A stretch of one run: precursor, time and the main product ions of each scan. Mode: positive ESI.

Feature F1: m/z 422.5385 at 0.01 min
- 415.975: 10
- 287.957: 9
- 167.021: 18
- 151.010: 8
- 149.013: 50
- 131.002: 100
- 112.992: 11
- 98.976: 19

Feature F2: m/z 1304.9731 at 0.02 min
- 1304.975: 18
- 713.958: 7
- 712.962: 2
- 711.954: 15
- 704.967: 5
- 703.960: 42
- 702.961: 14
- 701.961: 100
- 685.950: 8
- 684.959: 3
- 683.949: 22
- 681.949: 3

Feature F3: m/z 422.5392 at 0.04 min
- 393.983: 13
- 377.020: 10
- 167.021: 11
- 149.010: 47
- 131.001: 100
- 112.992: 25
- 98.976: 17

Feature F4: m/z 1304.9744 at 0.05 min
- 1304.969: 17
- 713.954: 8
- 712.953: 3
- 711.953: 18
- 704.970: 9
- 703.961: 51
- 702.967: 12
- 701.961: 100
- 685.947: 11
- 684.945: 4
- 683.951: 32
- 681.959: 3
- 644.015: 2

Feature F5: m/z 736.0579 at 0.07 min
- 645.014: 17
- 644.010: 100
- 623.029: 5
- 622.029: 28
- 602.025: 4
- 377.019: 6
- 149.013: 6
- 132.005: 2
- 131.001: 17
- 115.036: 14

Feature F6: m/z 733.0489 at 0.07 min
- 645.014: 13
- 644.012: 100
- 623.033: 6
- 622.028: 34
- 602.026: 4
- 386.016: 2
- 377.017: 10
- 151.010: 2
- 149.011: 13
- 131.001: 23
- 115.037: 16

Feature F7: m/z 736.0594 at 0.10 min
- 646.013: 2
- 645.011: 16
- 644.010: 100
- 623.027: 5
- 622.029: 26
- 602.022: 5
- 386.020: 2
- 377.016: 9
- 149.013: 9
- 131.001: 17
- 116.041: 2
- 115.036: 8

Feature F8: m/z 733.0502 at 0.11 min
- 645.017: 10
- 644.011: 100
- 641.012: 3
- 623.022: 3
- 622.028: 42
- 602.034: 3
- 386.023: 3
- 378.012: 2
- 377.015: 18
- 167.026: 2
- 149.011: 10
- 134.994: 3
- 131.001: 25
- 115.038: 13

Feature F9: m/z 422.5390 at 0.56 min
- 331.954: 14
- 330.927: 8
- 167.022: 9
- 149.012: 100
- 131.002: 88
- 112.991: 13
- 90.978: 8

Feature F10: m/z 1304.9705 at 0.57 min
- 1304.967: 18
- 713.956: 9
- 711.960: 15
- 704.965: 5
- 703.960: 42
- 702.965: 12
- 701.963: 100
- 686.957: 2
- 685.950: 12
- 684.953: 4
- 683.953: 19
- 681.963: 3
- 644.005: 2
- 602.008: 2

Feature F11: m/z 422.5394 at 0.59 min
- 290.976: 8
- 289.942: 5
- 167.022: 7
- 149.013: 40
- 131.002: 100
- 112.994: 6
- 90.976: 6

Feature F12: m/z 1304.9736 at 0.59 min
- 1304.973: 16
- 713.960: 6
- 712.976: 2
- 711.957: 17
- 704.959: 4
- 703.958: 38
- 702.963: 14
- 701.960: 100
- 685.951: 7
- 684.960: 3
- 683.952: 18
- 681.955: 3

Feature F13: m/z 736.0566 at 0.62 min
- 646.020: 3
- 645.013: 16
- 644.009: 100
- 623.029: 7
- 622.028: 32
- 602.021: 6
- 386.019: 2
- 377.016: 8
- 149.014: 6
- 131.002: 14
- 115.036: 10
- 112.992: 3

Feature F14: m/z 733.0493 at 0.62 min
- 645.013: 13
- 644.008: 100
- 623.029: 6
- 622.030: 38
- 602.029: 5
- 377.016: 8
- 167.031: 3
- 149.014: 6
- 131.000: 22
- 115.037: 13

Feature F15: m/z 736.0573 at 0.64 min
- 646.014: 3
- 645.012: 15
- 644.011: 100
- 623.035: 6
- 622.030: 32
- 377.019: 10
- 167.022: 3
- 149.012: 11
- 131.002: 14
- 115.036: 13
- 98.976: 2

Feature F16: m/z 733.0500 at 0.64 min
- 645.013: 11
- 644.010: 100
- 623.027: 3
- 622.028: 46
- 621.966: 2
- 602.028: 6
- 377.017: 11
- 149.013: 8
- 131.003: 19
- 115.036: 8

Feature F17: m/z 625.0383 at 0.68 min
- 623.032: 18
- 622.029: 100
- 558.017: 3
- 540.006: 12
- 477.990: 4
- 475.993: 2
- 455.988: 2
- 393.970: 2

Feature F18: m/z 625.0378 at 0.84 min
- 623.031: 18
- 622.029: 100
- 558.016: 4
- 540.006: 11
- 477.989: 4
- 475.993: 2
- 393.971: 2

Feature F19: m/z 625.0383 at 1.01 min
- 623.032: 19
- 622.029: 100
- 558.016: 4
- 540.006: 11
- 477.989: 4
- 475.994: 2
- 393.970: 2

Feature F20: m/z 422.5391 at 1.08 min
- 167.025: 8
- 149.012: 20
- 132.002: 7
- 131.002: 100
- 112.990: 14
- 100.994: 7
- 98.974: 14

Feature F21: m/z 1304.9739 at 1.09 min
- 1304.971: 22
- 713.955: 10
- 712.955: 4
- 711.956: 17
- 704.959: 9
- 703.961: 49
- 702.964: 20
- 701.961: 100
- 701.870: 2
- 685.950: 9
- 684.953: 3
- 683.955: 28
- 681.959: 4

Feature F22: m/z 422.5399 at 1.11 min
- 415.980: 11
- 393.975: 12
- 167.021: 15
- 149.012: 69
- 131.001: 100
- 100.991: 9
- 98.975: 25

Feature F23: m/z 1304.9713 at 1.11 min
- 1304.976: 23
- 724.975: 2
- 714.956: 3
- 713.956: 10
- 712.954: 3
- 711.959: 20
- 705.960: 3
- 704.965: 6
- 703.961: 49
- 702.962: 17
- 701.964: 100
- 685.949: 8
- 684.967: 3
- 683.950: 26
- 681.953: 3
- 644.008: 2

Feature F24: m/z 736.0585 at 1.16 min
- 646.016: 3
- 645.008: 19
- 644.010: 100
- 623.031: 5
- 622.027: 27
- 602.025: 4
- 540.015: 2
- 386.021: 2
- 377.019: 9
- 149.012: 6
- 131.002: 18
- 115.037: 11

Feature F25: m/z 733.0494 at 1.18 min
- 645.012: 10
- 644.009: 100
- 623.027: 6
- 622.028: 37
- 377.018: 17
- 223.050: 3
- 149.011: 10
- 131.001: 19
- 115.036: 9
- 112.990: 3

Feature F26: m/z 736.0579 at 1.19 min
- 646.013: 3
- 645.015: 19
- 644.012: 100
- 623.030: 4
- 622.029: 36
- 602.027: 5
- 377.017: 12
- 288.921: 2
- 223.050: 2
- 149.015: 7
- 131.001: 11
- 115.036: 12

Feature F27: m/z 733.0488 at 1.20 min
- 645.010: 9
- 644.009: 100
- 623.029: 6
- 622.031: 27
- 602.024: 5
- 386.027: 3
- 377.017: 10
- 167.023: 6
- 149.010: 8
- 131.002: 13
- 115.036: 10

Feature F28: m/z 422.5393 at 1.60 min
- 396.974: 8
- 393.972: 15
- 351.960: 11
- 274.933: 7
- 167.023: 10
- 149.012: 50
- 131.002: 100
- 112.991: 13
- 98.974: 10

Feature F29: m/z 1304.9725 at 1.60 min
- 1304.970: 20
- 713.958: 7
- 712.957: 3
- 711.954: 20
- 704.963: 5
- 703.959: 48
- 702.964: 14
- 701.960: 100
- 686.958: 2
- 685.949: 8
- 684.965: 4
- 683.950: 20
- 681.958: 2

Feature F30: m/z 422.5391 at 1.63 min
- 393.973: 7
- 373.963: 6
- 269.938: 7
- 229.920: 5
- 204.980: 7
- 167.021: 10
- 149.013: 44
- 131.002: 100
- 119.003: 6
- 112.991: 19
- 99.994: 6
- 98.976: 14
- 82.981: 7

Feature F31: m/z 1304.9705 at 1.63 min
- 1304.976: 19
- 713.951: 8
- 712.956: 3
- 711.955: 22
- 704.966: 7
- 703.958: 41
- 702.960: 12
- 701.960: 100
- 685.946: 9
- 684.945: 3
- 683.956: 19
- 681.961: 2

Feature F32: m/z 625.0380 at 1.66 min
- 623.031: 18
- 622.029: 100
- 558.018: 4
- 540.006: 11
- 477.990: 5
- 475.994: 2
- 455.987: 2
- 393.971: 3

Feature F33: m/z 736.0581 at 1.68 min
- 645.016: 16
- 644.010: 100
- 623.028: 3
- 622.029: 31
- 377.016: 5
- 149.012: 9
- 131.001: 14
- 115.037: 15

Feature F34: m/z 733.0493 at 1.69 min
- 645.013: 11
- 644.010: 100
- 623.031: 4
- 622.028: 23
- 602.016: 4
- 540.009: 3
- 377.019: 9
- 149.013: 5
- 131.001: 16
- 115.036: 15

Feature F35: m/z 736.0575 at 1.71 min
- 646.009: 2
- 645.010: 11
- 644.011: 100
- 623.030: 5
- 622.030: 35
- 602.035: 3
- 377.019: 9
- 167.025: 3
- 149.012: 7
- 131.002: 20
- 115.037: 11

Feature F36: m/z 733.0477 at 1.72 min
- 646.014: 4
- 645.012: 8
- 644.011: 100
- 623.025: 4
- 622.030: 33
- 602.024: 5
- 582.022: 2
- 386.023: 3
- 377.013: 11
- 167.023: 3
- 149.013: 7
- 131.001: 18
- 115.037: 15
- 112.992: 2

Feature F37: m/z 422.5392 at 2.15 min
- 395.968: 10
- 393.972: 9
- 313.211: 10
- 216.935: 10
- 167.024: 24
- 149.014: 41
- 131.001: 100
- 112.991: 17
- 98.974: 10

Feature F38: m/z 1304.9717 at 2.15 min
- 1304.974: 20
- 713.953: 8
- 711.953: 21
- 704.962: 9
- 703.961: 40
- 702.963: 14
- 701.962: 100
- 701.857: 2
- 685.956: 9
- 684.954: 4
- 683.949: 20
- 681.956: 2
- 602.020: 2

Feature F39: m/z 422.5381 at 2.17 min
- 393.972: 12
- 333.947: 9
- 167.023: 16
- 149.011: 68
- 131.001: 100
- 112.991: 31
- 98.975: 21
- 86.976: 14

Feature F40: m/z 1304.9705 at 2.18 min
- 1304.976: 15
- 713.955: 6
- 712.957: 4
- 711.957: 14
- 704.965: 6
- 703.961: 41
- 702.962: 16
- 701.962: 100
- 685.948: 12
- 684.958: 2
- 683.952: 20
- 681.963: 3

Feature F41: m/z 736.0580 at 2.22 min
- 646.013: 2
- 645.014: 15
- 644.010: 100
- 623.031: 6
- 622.030: 33
- 602.023: 3
- 377.016: 8
- 149.012: 5
- 131.001: 14
- 115.036: 14
- 112.991: 3

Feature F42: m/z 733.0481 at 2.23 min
- 645.017: 11
- 644.011: 100
- 623.030: 5
- 622.030: 27
- 602.021: 2
- 386.021: 2
- 377.014: 9
- 167.021: 2
- 149.010: 5
- 131.002: 16
- 115.036: 15

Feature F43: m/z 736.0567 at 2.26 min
- 646.014: 3
- 645.012: 13
- 644.011: 100
- 623.034: 5
- 622.028: 32
- 602.021: 3
- 377.014: 8
- 167.023: 2
- 149.013: 8
- 131.001: 21
- 115.036: 13

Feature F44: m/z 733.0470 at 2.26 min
- 645.013: 12
- 644.009: 100
- 623.029: 4
- 622.030: 28
- 602.028: 4
- 386.024: 3
- 377.017: 7
- 149.012: 8
- 131.001: 20
- 115.037: 17

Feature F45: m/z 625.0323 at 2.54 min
- 623.031: 18
- 622.029: 100
- 558.017: 4
- 540.006: 11
- 477.990: 4
- 475.993: 2
- 455.987: 2
- 393.970: 2

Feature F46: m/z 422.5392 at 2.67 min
- 393.965: 19
- 149.013: 42
- 134.994: 12
- 132.006: 8
- 131.001: 100
- 100.991: 9
- 98.976: 16

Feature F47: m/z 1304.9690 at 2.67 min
- 1304.970: 15
- 713.956: 9
- 712.953: 2
- 711.954: 20
- 704.959: 5
- 703.964: 47
- 702.962: 15
- 701.961: 100
- 685.949: 8
- 684.954: 3
- 683.951: 16

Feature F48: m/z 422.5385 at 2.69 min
- 393.969: 11
- 331.953: 8
- 292.927: 11
- 167.022: 22
- 149.012: 44
- 131.001: 100
- 100.992: 11

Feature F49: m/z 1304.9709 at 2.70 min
- 1304.966: 16
- 713.953: 9
- 711.956: 21
- 704.957: 7
- 703.958: 37
- 702.962: 13
- 701.962: 100
- 686.960: 2
- 685.949: 7
- 684.955: 3
- 683.954: 20

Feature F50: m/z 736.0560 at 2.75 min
- 646.010: 2
- 645.011: 14
- 644.010: 100
- 623.031: 6
- 622.030: 34
- 602.025: 5
- 377.018: 11
- 223.047: 2
- 167.026: 3
- 151.007: 3
- 149.012: 4
- 131.001: 19
- 115.036: 12

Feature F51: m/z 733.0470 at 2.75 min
- 645.015: 11
- 644.012: 100
- 623.031: 6
- 622.030: 32
- 602.029: 5
- 386.022: 5
- 377.019: 16
- 223.050: 3
- 167.023: 5
- 149.012: 6
- 131.003: 18
- 115.035: 8

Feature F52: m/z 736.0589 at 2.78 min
- 646.013: 2
- 645.012: 22
- 644.010: 100
- 623.030: 7
- 622.028: 38
- 602.021: 3
- 377.015: 14
- 167.023: 3
- 149.012: 8
- 131.002: 20
- 115.037: 16

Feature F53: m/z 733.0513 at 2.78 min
- 646.010: 2
- 645.015: 10
- 644.012: 100
- 623.032: 8
- 622.030: 37
- 602.022: 4
- 377.018: 12
- 149.013: 12
- 131.002: 18
- 115.037: 9
- 86.976: 3

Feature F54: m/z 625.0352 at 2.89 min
- 623.031: 18
- 622.029: 100
- 558.017: 4
- 540.005: 11
- 477.990: 4
- 475.994: 3
- 455.987: 2
- 393.971: 2

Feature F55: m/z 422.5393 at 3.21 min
- 413.973: 7
- 411.974: 7
- 393.963: 12
- 331.956: 8
- 248.982: 7
- 167.024: 17
- 151.006: 6
- 149.011: 42
- 133.004: 6
- 131.002: 100
- 112.991: 10
- 100.991: 8
- 98.974: 8

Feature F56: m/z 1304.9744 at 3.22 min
- 1304.973: 25
- 713.950: 8
- 712.957: 5
- 711.951: 19
- 704.961: 6
- 703.960: 50
- 702.968: 20
- 701.960: 100
- 686.946: 4
- 685.950: 9
- 683.952: 21
- 682.941: 4
- 226.949: 7
- 216.922: 4

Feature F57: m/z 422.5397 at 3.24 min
- 393.970: 8
- 247.933: 7
- 223.051: 7
- 167.023: 10
- 149.012: 37
- 131.001: 100
- 112.991: 14
- 100.991: 5
- 98.976: 17
- 82.983: 7

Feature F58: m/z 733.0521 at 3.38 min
- 645.012: 7
- 644.010: 100
- 641.000: 2
- 623.033: 7
- 622.029: 50
- 602.024: 7
- 386.033: 2
- 377.019: 10
- 149.013: 10
- 131.001: 20
- 115.037: 7

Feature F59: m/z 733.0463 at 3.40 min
- 645.014: 6
- 644.008: 100
- 640.998: 3
- 623.035: 7
- 622.029: 50
- 602.037: 4
- 386.021: 3
- 377.015: 15
- 376.017: 3
- 226.950: 2
- 167.023: 5
- 149.011: 8
- 131.001: 29
- 115.038: 15
- 112.991: 3

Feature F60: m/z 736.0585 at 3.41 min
- 645.013: 13
- 644.010: 100
- 624.031: 2
- 623.035: 4
- 622.029: 39
- 602.026: 6
- 386.025: 2
- 377.018: 15
- 149.012: 12
- 132.006: 2
- 131.002: 20
- 115.037: 11

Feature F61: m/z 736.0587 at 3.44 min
- 677.983: 3
- 646.015: 5
- 645.013: 16
- 644.010: 100
- 640.994: 2
- 624.026: 3
- 623.030: 11
- 622.027: 51
- 602.048: 5
- 386.021: 4
- 377.018: 13
- 167.025: 3
- 149.013: 16
- 131.002: 28
- 115.037: 9
- 90.975: 2

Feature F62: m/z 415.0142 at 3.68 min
- 413.208: 5
- 378.995: 23
- 378.003: 12
- 376.997: 54
- 362.987: 5
- 360.989: 27
- 359.987: 11
- 358.990: 100
- 342.977: 14
- 341.983: 8
- 340.978: 59
- 324.965: 20
- 323.971: 12
- 322.969: 80
- 250.010: 6
- 156.013: 6
- 140.068: 5
- 92.050: 8

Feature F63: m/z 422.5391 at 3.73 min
- 393.972: 10
- 331.958: 6
- 269.941: 6
- 167.022: 8
- 149.013: 36
- 131.002: 100
- 116.985: 6
- 112.990: 5
- 98.975: 17

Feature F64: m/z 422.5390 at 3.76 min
- 415.968: 6
- 413.982: 5
- 393.974: 8
- 329.960: 9
- 311.950: 6
- 292.923: 6
- 289.945: 9
- 151.008: 5
- 149.013: 50
- 134.995: 7
- 131.002: 100
- 116.986: 6
- 112.991: 22
- 100.992: 6
- 98.974: 10
- 82.979: 9

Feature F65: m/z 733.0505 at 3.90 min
- 645.003: 12
- 644.012: 100
- 641.008: 5
- 623.038: 9
- 622.029: 71
- 602.019: 9
- 377.016: 18
- 223.057: 4
- 167.024: 4
- 149.013: 21
- 131.002: 31
- 115.036: 11
- 112.991: 5

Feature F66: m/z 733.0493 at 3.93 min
- 645.010: 8
- 644.009: 100
- 623.027: 7
- 622.032: 79
- 602.028: 10
- 386.021: 6
- 377.018: 32
- 167.021: 8
- 149.010: 19
- 131.002: 34
- 115.036: 16

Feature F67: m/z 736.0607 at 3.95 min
- 646.006: 5
- 645.015: 14
- 644.012: 100
- 623.028: 12
- 622.028: 67
- 602.021: 10
- 377.018: 26
- 167.024: 3
- 149.013: 13
- 131.002: 20
- 115.037: 15

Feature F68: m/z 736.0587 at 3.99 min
- 646.009: 4
- 645.012: 17
- 644.011: 100
- 623.030: 6
- 622.028: 63
- 602.020: 8
- 386.026: 3
- 377.017: 32
- 167.027: 3
- 149.011: 17
- 131.001: 29
- 115.038: 6

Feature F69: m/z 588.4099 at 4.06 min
- 588.408: 100
- 586.050: 7
- 559.024: 5
- 558.013: 12
- 442.921: 4

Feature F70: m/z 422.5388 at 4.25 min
- 413.972: 6
- 393.972: 9
- 333.954: 6
- 289.947: 5
- 167.022: 21
- 149.013: 55
- 131.002: 100
- 119.001: 5
- 116.987: 8
- 112.992: 25
- 100.993: 11
- 100.970: 7
- 98.977: 8

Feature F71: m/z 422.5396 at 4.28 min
- 413.977: 6
- 393.965: 7
- 353.954: 4
- 331.951: 7
- 331.237: 5
- 311.960: 4
- 167.025: 8
- 149.013: 26
- 132.008: 5
- 131.002: 100
- 112.992: 20
- 100.989: 7
- 98.974: 13

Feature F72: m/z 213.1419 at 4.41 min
- 213.139: 13
- 195.131: 26
- 180.100: 3
- 179.100: 8
- 177.086: 6
- 158.930: 3
- 145.042: 30
- 131.026: 19
- 130.050: 5
- 129.048: 100
- 128.059: 3
- 127.033: 22
- 114.019: 4
- 113.016: 29
- 111.037: 63
- 95.006: 36
- 84.959: 7
- 69.046: 4

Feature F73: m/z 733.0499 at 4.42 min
- 645.008: 6
- 644.010: 100
- 623.034: 19
- 622.027: 98
- 602.021: 7
- 386.027: 7
- 377.017: 49
- 149.011: 18
- 131.001: 29
- 115.036: 15

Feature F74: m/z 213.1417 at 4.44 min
- 213.141: 16
- 197.113: 6
- 195.130: 19
- 195.094: 3
- 179.099: 6
- 177.084: 5
- 146.049: 3
- 145.042: 26
- 131.027: 19
- 130.051: 4
- 129.048: 100
- 127.032: 16
- 113.017: 44
- 112.040: 5
- 111.037: 60
- 100.021: 5
- 95.007: 27
- 84.961: 7

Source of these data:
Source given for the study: food metagenome
Acquired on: maXis
Preparation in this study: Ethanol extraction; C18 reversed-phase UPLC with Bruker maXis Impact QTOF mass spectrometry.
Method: C18 RP-UPLC, Bruker maXis Impact QTOF
Extract: ethanol
Material: food
Title: ONR - Human Diet - QTOF
